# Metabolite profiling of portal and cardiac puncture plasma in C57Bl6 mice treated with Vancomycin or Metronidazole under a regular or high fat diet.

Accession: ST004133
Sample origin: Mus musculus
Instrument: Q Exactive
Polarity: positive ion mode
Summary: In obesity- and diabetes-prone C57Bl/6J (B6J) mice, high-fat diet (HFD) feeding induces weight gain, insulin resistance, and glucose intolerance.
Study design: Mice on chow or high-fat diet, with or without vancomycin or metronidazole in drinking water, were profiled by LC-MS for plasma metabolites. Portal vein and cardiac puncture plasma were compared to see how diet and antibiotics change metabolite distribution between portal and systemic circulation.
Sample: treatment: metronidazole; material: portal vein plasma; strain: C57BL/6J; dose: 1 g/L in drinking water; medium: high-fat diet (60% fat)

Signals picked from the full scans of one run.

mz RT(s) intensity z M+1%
245.159 519 5.2e5 1 13
246.132 519 2.7e5 1 15
584.352 519 1.4e6 2 63
253.182 519 2.9e5 - -
115.122 519 1.6e5 - -
256.211 520 9.5e5 1 12
105.073 520 3.2e5 1 10
284.206 520 5.1e5 2 26
100.111 520 2.3e5 - -
176.127 520 2.0e5 1 16
102.127 520 2.3e6 - -
585.355 520 3.1e5 - -
261.142 520 2.7e5 - -
244.211 522 2.1e6 1 14
102.090 522 1.7e5 - -
276.117 522 8.6e5 1 14
94.044 522 2.8e5 - -
226.103 523 1.3e6 - -
128.018 523 1.3e6 - -
167.031 523 2.3e5 - -
429.217 523 1.9e5 - -
112.006 523 1.9e5 - -
85.027 523 1.1e6 - -
145.049 523 9.0e5 - -
111.009 523 1.7e5 - -
205.120 524 1.5e6 - -
152.035 524 7.5e5 - -
169.045 524 6.3e5 - -
146.979 524 3.0e5 - -
407.236 524 1.5e6 1 26
239.147 524 2.9e5 - -
102.090 524 2.2e5 - -
639.691 524 1.7e5 - -
153.032 524 9.5e5 - -
130.016 524 2.7e5 - -
354.009 524 1.8e5 - -
227.106 524 1.7e5 - -
110.008 524 1.1e6 - -
562.840 525 2.0e5 - -
144.101 525 1.7e5 - -
129.065 525 6.8e5 - -
306.152 525 2.4e5 - -
330.146 525 1.6e5 - -
100.111 526 2.3e5 - -
129.019 526 2.0e5 - -
144.981 526 4.4e5 - -
370.997 526 3.3e5 - -
262.163 526 1.9e6 1 12
166.052 526 1.3e6 1 7
248.147 526 7.7e5 - -
192.061 526 4.7e5 - -
196.153 526 2.3e5 - -
272.206 526 2.0e5 - -
606.365 527 1.5e6 2 60
353.007 527 2.0e5 - -
159.076 527 4.3e5 1 8
245.159 527 1.7e5 - -
162.111 528 1.4e6 - -
143.154 528 5.1e5 - -
147.114 528 1.5e5 - -
167.012 529 1.2e6 - -
139.122 529 4.0e5 1 9
102.127 530 2.3e6 - -
132.138 530 1.6e5 - -
84.959 530 4.7e5 - -
221.168 530 2.4e5 2 28
102.127 532 2.5e6 - -
195.122 532 6.9e5 - -
102.033 532 3.1e5 - -
584.854 533 2.5e5 - -
300.199 533 1.9e5 - -
217.080 533 2.7e6 - -
185.097 533 1.8e5 - -
145.169 533 3.3e5 - -
176.127 533 2.1e5 - -
184.093 534 2.3e6 - -
163.109 534 2.1e6 - -
240.179 534 3.1e5 - -
345.197 534 2.9e5 - -
200.067 534 2.7e5 - -
218.084 534 2.6e5 - -
239.062 534 1.9e5 - -
323.215 534 1.1e6 1 14
125.020 534 1.6e5 - -
122.546 534 4.1e5 - -
103.038 534 1.6e5 - -
152.946 535 4.7e5 - -
189.086 535 2.6e5 - -
129.978 535 2.2e5 - -
628.377 535 1.6e6 2 58
104.106 535 5.0e5 - -
99.531 535 2.1e5 - -
159.920 535 1.8e5 - -
170.957 535 1.7e5 - -
102.033 535 5.8e5 - -
100.075 535 2.1e5 - -
141.065 535 1.8e6 - -
84.959 535 1.6e6 - -
171.184 535 8.2e5 - -
111.038 535 6.2e5 - -
100.111 535 2.1e5 - -
629.380 536 4.4e5 2 51
176.127 536 1.6e5 - -
171.005 536 2.2e5 - -
130.158 536 1.9e5 - -
296.968 536 1.8e5 - -
255.942 536 2.3e5 - -
243.683 536 2.7e5 - -
90.525 536 1.8e5 - -
142.026 537 5.3e5 - -
143.996 537 2.1e6 - -
243.181 537 7.9e5 1 9
273.953 537 2.0e5 - -
217.103 537 1.9e5 - -
102.127 538 2.3e6 - -
185.022 538 1.1e6 1 8
168.015 538 5.4e5 1 10
176.164 538 9.2e5 1 10
193.973 539 4.4e5 1 4
208.038 539 1.0e6 1 8
341.288 539 6.2e5 1 18
173.077 539 4.5e5 1 7
245.074 539 3.1e5 - -
606.867 539 2.5e5 2 51
138.054 539 3.4e5 1 9
102.127 540 2.3e6 - -
119.089 540 8.0e5 - -
650.892 542 7.3e5 - -
84.959 542 1.2e6 - -
102.033 542 2.5e5 - -
127.122 542 2.2e6 - -
118.080 542 1.1e6 - -
84.080 542 3.3e5 - -
650.390 543 1.3e6 1 27
128.125 543 1.8e5 - -
118.081 543 2.2e6 - -
156.041 543 1.3e6 - -
244.200 544 1.9e5 - -
258.142 544 1.9e5 - -
273.119 545 5.4e5 - -
294.211 546 4.2e5 - -
186.980 546 1.7e5 - -
628.377 546 4.3e5 - -
143.153 547 5.2e5 - -
118.064 547 2.5e5 - -
126.054 547 2.2e5 - -
276.201 547 2.1e6 1 13
111.039 547 3.6e5 - -
102.033 548 3.3e5 - -
628.879 548 3.1e5 2 41
103.130 548 2.0e5 - -
128.070 548 1.6e5 - -
102.127 549 2.3e6 - -
159.123 549 1.5e6 1 7
672.404 549 9.1e5 2 70
141.113 549 3.2e5 - -
161.139 550 1.5e6 - -
278.217 550 3.2e5 - -
673.405 550 2.9e5 - -
157.169 551 5.4e5 1 11
173.077 551 3.6e5 - -
245.074 551 2.7e5 - -
243.181 552 5.7e5 2 32
454.281 552 2.6e5 3 63
229.117 552 5.1e5 1 12
217.103 553 1.6e5 - -
171.185 553 6.8e5 - -
175.118 553 6.6e5 - -
139.122 554 3.3e5 - -
241.029 555 4.3e5 1 9
174.134 555 3.0e5 1 8
217.153 555 1.7e5 - -
138.054 555 1.6e5 - -
171.148 556 5.9e5 - -
140.606 556 6.0e5 - -
140.603 556 1.7e5 - -
695.419 556 2.2e5 - -
279.202 557 4.2e5 1 13
95.060 557 2.9e5 - -
292.196 557 2.1e6 1 10
694.917 557 5.3e5 1 14
197.100 557 5.1e5 - -
176.115 557 4.0e5 1 8
102.127 557 2.2e6 - -
130.097 557 1.8e5 1 7
171.185 558 7.4e5 - -
468.956 558 2.6e5 - -
349.228 558 2.5e5 1 11
694.415 558 7.2e5 - -
287.140 558 7.6e5 1 14
214.084 558 2.4e5 - -
189.134 559 2.2e5 - -
84.959 560 5.2e5 - -
139.122 560 3.2e5 - -
469.291 560 1.9e5 - -
110.071 561 3.9e5 - -
84.959 561 4.2e5 - -
110.071 562 4.2e5 1 8
125.986 562 2.3e6 - -
148.042 562 2.3e5 - -
